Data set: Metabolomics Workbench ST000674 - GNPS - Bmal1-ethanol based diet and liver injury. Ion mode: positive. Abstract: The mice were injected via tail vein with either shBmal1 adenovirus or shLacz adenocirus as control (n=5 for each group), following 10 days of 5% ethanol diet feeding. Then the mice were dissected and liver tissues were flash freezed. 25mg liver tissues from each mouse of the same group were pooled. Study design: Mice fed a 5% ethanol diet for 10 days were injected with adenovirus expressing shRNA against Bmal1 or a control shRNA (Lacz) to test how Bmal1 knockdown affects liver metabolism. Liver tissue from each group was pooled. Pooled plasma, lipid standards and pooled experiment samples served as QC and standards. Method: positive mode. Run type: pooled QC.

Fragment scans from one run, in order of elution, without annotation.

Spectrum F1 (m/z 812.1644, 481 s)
Ion m/z	RA
809.646	100
810.650	91
184.074	76
787.667	65
788.668	63
812.161	60
750.572	18
776.588	18
751.575	16
653.603	10
777.601	10
793.674	10
626.590	9
631.630	8
752.578	7
627.598	7
652.608	6
628.595	6
185.075	6
777.574	6
627.569	6
125.003	4

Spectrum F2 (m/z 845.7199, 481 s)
Ion m/z	RA
787.664	100
845.711	21
184.074	20
787.584	4
758.568	2

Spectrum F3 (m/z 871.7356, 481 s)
Ion m/z	RA
813.680	100
871.728	18
184.073	16
812.562	3
811.653	2
784.585	1
795.674	1

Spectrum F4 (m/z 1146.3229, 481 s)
Ion m/z	RA
1146.323	100
371.102	16
355.070	13
429.091	11
1111.282	9
445.121	8
835.668	7
341.015	5
836.654	4
503.108	4
281.050	4
835.639	3
1095.269	3
777.584	1
519.150	1
741.178	1
519.132	1
223.065	1
807.627	1
776.565	1
776.604	1
297.090	1

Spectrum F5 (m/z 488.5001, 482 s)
Ion m/z	RA
488.498	100
107.071	63
471.481	56
275.252	20
289.271	19
89.068	17
275.266	11
471.335	10
471.351	5
430.374	5
88.115	4
89.057	4

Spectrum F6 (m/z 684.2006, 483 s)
Ion m/z	RA
684.200	100
429.088	29
341.017	20
355.070	9
221.082	5
281.049	5
603.527	5
207.034	4
266.998	3
400.984	2
147.066	2
489.051	1
355.094	1
651.144	1
225.037	1
73.048	1
415.034	1
603.555	1

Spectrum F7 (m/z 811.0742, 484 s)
Ion m/z	RA
751.575	100
627.586	67
184.072	27
786.588	9
750.573	9
792.663	8
626.584	8
752.580	7
808.569	4
787.664	4
628.597	3
792.700	3
630.610	3
262.252	3
612.605	2
785.651	2

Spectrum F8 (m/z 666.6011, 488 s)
Ion m/z	RA
666.604	100
631.551	37
648.627	23
369.350	20
649.559	7
341.302	4
300.285	3
368.321	3
337.269	2
339.296	2
648.563	2
603.588	2
366.309	2
264.270	2
338.287	2
630.617	2
534.511	2
111.114	1
100.107	1
367.306	1
203.179	1
338.270	1

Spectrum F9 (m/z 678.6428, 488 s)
Ion m/z	RA
678.646	100
381.295	34
601.514	30
379.290	22
661.552	20
643.522	15
383.311	15
573.481	13
433.322	13
59.062	12
461.371	8
461.348	7
489.384	7
407.329	6
643.549	6
407.308	5
370.361	4
580.555	4
545.462	4
59.070	2
573.502	2

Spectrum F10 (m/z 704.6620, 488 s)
Ion m/z	RA
704.664	100
184.074	78
369.350	23
370.354	21
59.063	13
335.233	10
317.206	10
336.225	8
185.075	4
318.217	3
686.561	3
288.268	3
243.208	3
135.121	2
285.262	2

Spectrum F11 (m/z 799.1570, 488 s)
Ion m/z	RA
780.671	100
184.074	48
618.611	42
788.672	26
787.662	26
799.147	26
781.676	23
264.268	20
600.612	12
636.641	11
751.563	10
750.581	10
784.558	9
784.595	8
588.622	8
627.579	7
601.602	6
637.631	6
762.586	5
626.586	5
185.075	5
619.618	5

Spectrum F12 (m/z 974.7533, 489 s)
Ion m/z	RA
974.748	100
632.629	55
956.732	55
650.646	13
264.270	10
614.622	9
897.617	7
794.681	5
957.633	3
616.639	2
282.281	2
623.492	2
922.622	1
916.690	1
939.710	1
602.614	1
809.649	1
914.659	1
957.704	1
637.485	1
623.514	1
184.076	1

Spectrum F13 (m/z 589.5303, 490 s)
Ion m/z	RA
589.525	100
59.063	26
369.353	8
370.350	3

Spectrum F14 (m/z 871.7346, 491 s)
Ion m/z	RA
813.681	100
184.073	17
871.731	16
813.611	3
812.560	1
784.579	1

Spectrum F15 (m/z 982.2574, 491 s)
Ion m/z	RA
982.254	100
371.101	18
355.067	15
445.120	13
429.086	8
281.049	5
341.017	5
503.105	3
519.136	3
266.998	3
297.084	2
223.063	1
929.763	1
415.037	1
147.064	1
221.083	1
836.647	1
979.125	1

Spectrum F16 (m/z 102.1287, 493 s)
Ion m/z	RA
102.129	100
60.048	57
60.084	18
58.068	16
74.099	11
72.083	3
57.074	1

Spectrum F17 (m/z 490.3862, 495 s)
Ion m/z	RA
490.384	100
100.112	82
83.090	12

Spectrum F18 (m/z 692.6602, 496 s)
Ion m/z	RA
692.664	100
369.357	14
657.582	7
657.619	7
59.063	7
674.651	5
577.500	5
657.558	3
657.595	3
524.288	3

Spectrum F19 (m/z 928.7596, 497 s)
Ion m/z	RA
928.752	100
893.723	34
613.478	14
875.707	13
599.504	10
769.601	10
611.463	7
575.495	4
615.487	4
793.630	4
601.515	3
577.526	3
595.457	2
846.621	2
827.674	2
865.729	2
769.631	2
779.620	2
813.676	2
601.532	2
911.733	2
637.481	2

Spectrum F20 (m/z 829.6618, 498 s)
Ion m/z	RA
184.073	100
823.664	93
764.585	21
185.077	21
776.594	19
811.684	13
652.600	13
640.601	7
186.079	7
771.590	4

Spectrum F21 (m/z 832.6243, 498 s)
Ion m/z	RA
797.663	100
774.628	22
184.074	20
597.490	16
385.272	14
773.504	12
649.507	11
519.443	9
448.352	9
517.425	6
691.601	6
779.647	4
515.403	3
521.461	3
259.207	2
185.076	2
803.116	2
261.221	2
814.677	2
243.207	2
569.449	2
801.666	2

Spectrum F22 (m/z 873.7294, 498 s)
Ion m/z	RA
815.688	100
814.580	77
786.602	46
184.073	23
690.588	18
815.622	11
59.064	6
814.685	6
668.604	6
813.571	5
576.507	4
593.463	4

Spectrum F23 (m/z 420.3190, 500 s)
Ion m/z	RA
420.321	100
325.036	32
313.008	31
411.312	28
403.146	23
162.946	18
309.041	12
264.266	11
385.134	10
88.114	10
355.092	9
343.047	8
325.051	8
297.011	7
301.199	5
294.990	5
71.093	5
157.009	4
149.020	4
196.917	3
86.095	3
72.090	3

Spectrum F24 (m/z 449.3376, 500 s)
Ion m/z	RA
449.336	100
59.064	66
420.314	30
411.307	9
419.318	5
410.328	3

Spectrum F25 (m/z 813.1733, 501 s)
Ion m/z	RA
794.680	100
632.629	49
184.072	42
795.682	36
264.267	33
801.680	18
802.685	17
614.618	11
633.633	9
650.653	7
764.589	7
765.599	4
616.633	4
651.651	3
640.593	3
282.279	3
641.597	3
265.270	3
368.386	2
615.635	2
252.265	2
602.617	1

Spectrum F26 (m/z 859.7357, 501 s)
Ion m/z	RA
801.680	100
824.678	23
184.073	17
796.697	2
596.468	2
598.489	2
806.683	2
546.459	1
548.469	1
545.454	1

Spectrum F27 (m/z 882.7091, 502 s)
Ion m/z	RA
847.673	100
824.651	94
184.075	13
573.486	11
567.436	10
765.591	9
547.461	9
571.468	8
641.598	7
545.448	6
852.637	5
593.459	4
795.628	4
259.201	4
823.622	3
864.691	3
829.666	3
830.639	3
519.446	3
591.484	3
822.653	3
337.266	2

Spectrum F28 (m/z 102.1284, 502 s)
Ion m/z	RA
102.129	100
60.048	58
60.085	18
58.069	16
74.099	12
72.083	3
57.074	1

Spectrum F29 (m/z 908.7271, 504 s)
Ion m/z	RA
873.695	100
850.669	57
823.671	36
823.643	16
595.472	11
764.586	10
593.456	10
571.477	7
599.491	6
597.474	5
547.457	5
569.450	4
184.074	3
573.481	3
545.455	3
337.281	3
434.408	3
813.373	3
640.593	3
616.486	2
855.689	2
241.199	2

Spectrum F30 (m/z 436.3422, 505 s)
Ion m/z	RA
149.023	100
391.280	100
436.343	67
167.035	43
279.156	29
419.330	12
261.150	12
127.153	7
88.123	3

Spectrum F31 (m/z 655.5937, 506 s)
Ion m/z	RA
637.634	100
438.369	21
638.300	20
410.327	12
620.572	12
619.608	11
578.515	11
382.305	9
550.494	9
264.270	8
354.378	6
384.319	6
59.063	5
601.627	5
355.282	5
282.277	4
355.304	4
549.492	4
300.288	3
356.285	3
318.287	3
381.288	2

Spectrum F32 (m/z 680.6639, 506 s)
Ion m/z	RA
680.663	100
59.064	14
663.449	12
383.316	8
381.301	8
604.604	4
463.382	4
575.501	4
407.316	3
519.443	3
603.534	3
607.388	3
551.329	2
409.328	2
547.467	2
495.263	2
491.406	2
663.565	2
369.351	2
435.340	1
437.359	1
264.265	1

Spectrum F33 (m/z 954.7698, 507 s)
Ion m/z	RA
954.768	100
919.735	15
577.521	14
901.722	13
663.502	4
601.501	4
637.479	4
615.496	3
575.509	2
771.605	2
625.518	2
779.615	2
603.529	1
619.459	1
837.660	1
339.291	1
805.627	1
589.481	1
613.485	1
307.208	1
767.644	1
437.328	1

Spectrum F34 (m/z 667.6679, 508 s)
Ion m/z	RA
632.570	100
604.603	98
622.613	36
368.324	26
340.294	20
339.290	19
264.269	18
367.322	18
311.295	17
650.580	12
649.633	10
236.239	10
312.302	9
586.586	9
369.354	5
282.278	4
631.578	3
370.352	2
574.577	2
252.270	2
605.615	2
363.301	2

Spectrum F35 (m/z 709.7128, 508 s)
Ion m/z	RA
709.714	100
88.114	28
604.600	21
264.275	5
622.625	3
622.604	2
236.237	2
707.463	2
586.597	1
282.281	1
552.322	1
674.631	1
619.504	1
254.248	1

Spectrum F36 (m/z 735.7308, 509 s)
Ion m/z	RA
735.730	100
88.114	27
630.615	16
184.073	9
648.629	6
339.292	4
264.269	4
282.273	3
185.078	3
59.063	1
612.594	1
648.604	1
733.365	1
677.560	1
612.627	1

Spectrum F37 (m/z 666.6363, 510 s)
Ion m/z	RA
631.564	100
666.628	54
367.320	12
339.290	9
311.294	9
649.576	4
369.350	4
648.628	2
341.304	1

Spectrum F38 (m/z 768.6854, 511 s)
Ion m/z	RA
768.679	100
88.114	21
184.072	8
627.549	4
310.307	3
627.523	3
585.520	2
361.264	1
495.386	1
579.530	1
369.347	1
361.281	1
523.454	1
467.362	1
709.491	1
709.519	1

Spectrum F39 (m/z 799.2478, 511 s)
Ion m/z	RA
799.246	100
184.074	13
59.065	7
760.590	6
782.576	4
760.556	4
780.550	3
759.572	3
782.537	2
599.495	2
782.562	2
118.122	1
774.656	1
758.595	1

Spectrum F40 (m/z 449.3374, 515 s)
Ion m/z	RA
449.339	100
59.064	62
419.338	18
410.339	16
419.835	5
411.319	2
224.049	2
420.317	1

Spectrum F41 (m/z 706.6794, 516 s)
Ion m/z	RA
706.681	100
385.344	12
547.473	11
671.559	11
601.514	9
59.063	9
409.332	8
433.329	7
411.344	7
435.349	7
407.312	6
339.289	6
573.485	5
629.533	5
630.620	5
689.558	5
333.279	4
519.444	4
370.362	3
184.073	3
367.335	3
689.583	2

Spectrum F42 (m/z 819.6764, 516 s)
Ion m/z	RA
184.073	100
801.682	65
815.704	57
185.076	36
761.584	32
186.078	31
802.666	25
764.596	18
778.600	18
640.616	15
817.700	11
760.613	10
578.520	9
519.400	9
520.409	9
816.701	8
546.421	8
654.620	6
760.573	6
187.086	5
545.400	4
187.076	4

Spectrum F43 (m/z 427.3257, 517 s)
Ion m/z	RA
427.328	100
418.324	23
162.946	21
264.271	16
308.224	5
222.022	4
412.319	3
406.335	3
118.917	3
222.031	2
376.405	2
135.924	1
132.139	1
184.073	1
57.071	1
59.062	1

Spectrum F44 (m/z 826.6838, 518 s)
Ion m/z	RA
826.673	100
815.696	48
184.073	19
778.606	13
654.614	5
808.685	2
816.705	2
767.596	1
598.491	1
766.609	1
813.694	1
597.490	1
643.616	1
767.492	1
767.634	1

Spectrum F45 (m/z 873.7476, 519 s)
Ion m/z	RA
815.698	100
184.074	17
838.701	9
786.599	7
814.584	3
837.689	2
654.614	1
597.487	1
778.591	1
573.482	1

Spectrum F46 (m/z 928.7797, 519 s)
Ion m/z	RA
928.767	100
629.472	17
601.516	14
631.492	13
893.718	9
575.499	6
293.212	3
911.719	3
911.741	2
577.521	2
630.388	2
637.499	2
59.064	2
729.564	1
611.466	1
868.613	1
875.729	1
875.695	1
809.553	1
184.075	1
613.486	1
658.617	1

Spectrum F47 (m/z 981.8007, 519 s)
Ion m/z	RA
946.751	100
921.652	58
928.744	44
629.478	39
928.699	37
88.114	29
604.538	24
429.372	22
964.719	22
946.819	21
837.637	15
601.535	13
837.661	13
928.774	11
338.272	10
601.512	9
603.524	6
946.704	5
837.699	5
689.513	5
663.479	4

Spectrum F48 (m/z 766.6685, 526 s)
Ion m/z	RA
766.669	100
88.113	14
184.071	3
581.558	2
577.522	2
581.531	2
625.513	1
467.374	1
580.525	1
102.128	1
684.619	1
707.524	1

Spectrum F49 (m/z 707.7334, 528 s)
Ion m/z	RA
707.735	100
644.644	56
88.114	47
672.599	41
369.347	29
630.522	28
262.252	27
690.595	22
370.357	22
648.546	19
662.625	16
630.550	15
59.066	14
620.639	12
385.348	7
185.076	7
644.619	6
132.141	6
100.116	5
184.081	3
662.646	3
377.256	2

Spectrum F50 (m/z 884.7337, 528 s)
Ion m/z	RA
884.725	100
849.694	69
549.484	24
547.470	19
587.466	11
867.703	11
599.502	6
621.484	5
573.484	5
613.481	5
523.471	5
595.471	4
575.496	4
569.459	4
593.450	4
285.223	3
589.480	3
601.517	2
824.673	2
267.213	2
597.490	2
337.274	1

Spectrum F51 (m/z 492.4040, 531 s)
Ion m/z	RA
102.129	100
492.401	53
475.294	29
363.166	24
419.229	15
307.109	8
88.112	7
60.084	6
411.095	6
457.179	5
251.044	4
363.182	4
101.117	4
251.050	4
149.020	3
475.323	2
475.373	2
74.096	1
101.110	1

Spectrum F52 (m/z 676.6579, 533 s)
Ion m/z	RA
658.647	100
676.652	57
264.269	20
292.299	11
640.639	10
628.643	4
429.366	3
672.612	3
282.275	3
369.344	2
616.162	2
445.371	1
280.299	1
252.281	1
641.605	1
310.317	1

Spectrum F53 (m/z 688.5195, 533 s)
Ion m/z	RA
688.521	100
503.301	22
432.344	11
671.482	7
671.547	7
177.113	6
670.591	5
370.353	5
221.132	4
369.347	4
133.088	3
371.353	2
367.322	2
670.659	2
233.235	1
215.178	1

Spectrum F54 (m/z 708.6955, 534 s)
Ion m/z	RA
708.691	100
59.064	15
435.346	12
411.345	12
575.502	11
409.330	5
632.633	5
463.379	2
603.534	2
369.350	2
491.411	2
437.367	1
264.270	1
547.471	1
521.454	1
263.237	1
519.441	1
614.621	1
650.648	1
465.394	1
691.576	1
371.366	1

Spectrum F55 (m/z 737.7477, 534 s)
Ion m/z	RA
737.746	100
88.114	34
632.631	23
650.638	10
264.268	4
614.621	2
702.567	1
579.531	1
282.275	1
735.401	1

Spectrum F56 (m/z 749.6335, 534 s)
Ion m/z	RA
632.631	100
650.644	34
264.268	20
614.622	11
433.352	7
282.281	6
432.355	3
184.074	2
59.066	2
608.539	2
252.271	2
602.624	2
432.339	2
368.388	2

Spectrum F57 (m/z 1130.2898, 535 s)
Ion m/z	RA
1130.290	100
371.099	16
355.069	11
445.119	10
429.086	8
519.134	2
281.054	2
341.013	2
503.101	2
266.994	1
297.081	1
281.042	1
223.064	1
447.099	1

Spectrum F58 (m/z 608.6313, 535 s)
Ion m/z	RA
608.633	100
590.620	27
268.298	21
340.355	6
591.609	4
286.311	3
591.590	1
591.364	1
368.393	1
531.395	1

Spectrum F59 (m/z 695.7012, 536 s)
Ion m/z	RA
580.535	100
632.630	68
650.639	31
264.268	21
660.598	10
614.623	9
695.693	4
282.276	3
252.270	3
88.114	2
396.349	2
368.392	2
579.539	2
660.517	1
602.626	1
253.250	1
678.604	1
340.289	1
407.251	1
265.254	1

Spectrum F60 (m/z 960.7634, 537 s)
Ion m/z	RA
960.754	100
925.725	33
599.500	16
623.504	8
621.485	4
625.518	4
88.115	2
597.486	2
645.485	2
309.221	2
943.733	1
339.290	1
313.272	1
907.717	1
337.273	1
643.465	1
669.487	1
902.696	1
643.518	1
291.209	1
285.221	1
942.747	1
